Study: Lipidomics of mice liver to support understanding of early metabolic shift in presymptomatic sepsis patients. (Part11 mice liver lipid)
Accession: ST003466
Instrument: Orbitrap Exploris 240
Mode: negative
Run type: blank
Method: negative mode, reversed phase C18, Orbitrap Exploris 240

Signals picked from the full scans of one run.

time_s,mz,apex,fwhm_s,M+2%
1230,614.920,5.3e4,18,-
1230,391.004,4.6e4,13,-
1230,340.203,4.1e4,32,-
1230,815.793,3.7e4,4,-
1230,656.849,3.6e4,6,-
1231,620.845,4.8e4,21,-
1231,390.880,4.6e4,32,-
1231,206.942,3.6e4,13,-
1231,778.748,3.4e4,8,-
1231,298.156,2.8e4,12,-
1232,386.939,4.2e4,5,-
1232,607.328,3.5e4,13,-
1232,475.175,3.3e4,7,-
1232,207.976,3.3e4,13,-
1232,858.761,3.2e4,7,-
1232,843.819,2.7e4,9,-
1232,492.821,4.7e4,47,-
1232,847.810,3.7e4,13,-
1232,504.884,3.5e4,9,-
1232,420.841,3.4e4,13,-
1233,284.924,4.4e4,55,-
1233,1002.769,4.4e4,14,-
1233,429.859,3.8e4,21,-
1233,690.864,3.4e4,6,-
1233,705.821,3.3e4,15,-
1233,834.771,2.7e4,5,-
1233,340.899,2.6e4,10,-
1234,463.896,4.8e4,16,-
1234,735.844,3.0e4,7,-
1234,715.847,4.6e4,11,-
1234,344.135,3.5e4,20,-
1234,569.844,2.9e4,7,-
1234,239.067,2.8e4,7,-
1234,356.846,2.5e4,5,-
1235,583.118,4.3e4,22,-
1235,1054.784,4.3e4,6,-
1235,201.941,3.9e4,26,-
1235,928.772,2.5e4,5,-
1236,792.788,4.8e4,9,-
1236,612.847,4.0e4,11,-
1236,710.823,3.8e4,10,-
1236,349.912,3.1e4,16,-
1236,464.878,3.8e4,6,-
1236,447.917,3.7e4,22,-
1236,227.894,2.5e4,7,-
1237,746.792,4.1e4,5,-
1237,424.833,3.7e4,11,-
1237,250.965,3.5e4,11,-
1238,912.787,4.7e4,11,-
1238,590.902,4.5e4,14,-
1238,633.821,3.3e4,12,-
1238,422.230,3.1e4,3,-
1238,468.914,2.9e4,7,-
1238,460.864,4.1e4,8,-
1238,339.912,3.9e4,12,-
1238,773.807,3.4e4,11,-
1238,370.887,3.2e4,5,-
1238,451.852,3.2e4,14,-
1239,535.288,5.3e4,30,-
1239,400.926,5.1e4,5,-
1239,701.808,4.1e4,9,-
1239,386.861,4.0e4,9,-
1239,814.781,3.8e4,7,-
1239,383.189,3.5e4,15,-
1239,216.937,3.3e4,23,-
1239,506.861,3.3e4,6,-
1239,723.803,3.2e4,12,-
1240,711.774,4.0e4,7,-
1240,1003.783,3.4e4,11,-
1240,915.800,3.0e4,5,-
1240,309.174,4.1e4,37,-
1240,922.817,3.9e4,6,-
1240,574.848,3.3e4,14,-
1241,765.802,5.3e4,9,-
1241,760.835,4.9e4,14,-
1241,1012.796,4.3e4,7,-
1241,920.800,3.6e4,4,-
1241,359.874,3.3e4,7,-
1241,631.823,3.1e4,7,-
1242,868.791,4.6e4,14,-
1242,495.849,3.8e4,20,-
1242,554.213,3.1e4,6,-
1242,620.845,4.6e4,18,-
1242,769.795,4.1e4,4,-
1242,778.813,4.0e4,8,-
1242,449.312,3.9e4,22,-
1242,410.935,2.5e4,7,-
1243,531.883,5.0e4,43,-
1243,384.919,4.4e4,23,-
1243,735.844,4.1e4,7,-
1243,322.904,4.0e4,22,-
1243,303.939,3.8e4,27,-
1243,264.030,3.7e4,8,-
1243,980.776,3.2e4,10,-
1244,747.804,5.2e4,37,-
1244,912.787,5.2e4,14,-
1244,340.203,3.7e4,12,-
1244,787.849,3.4e4,9,-
1244,830.759,3.2e4,4,-
1244,710.762,3.0e4,10,-
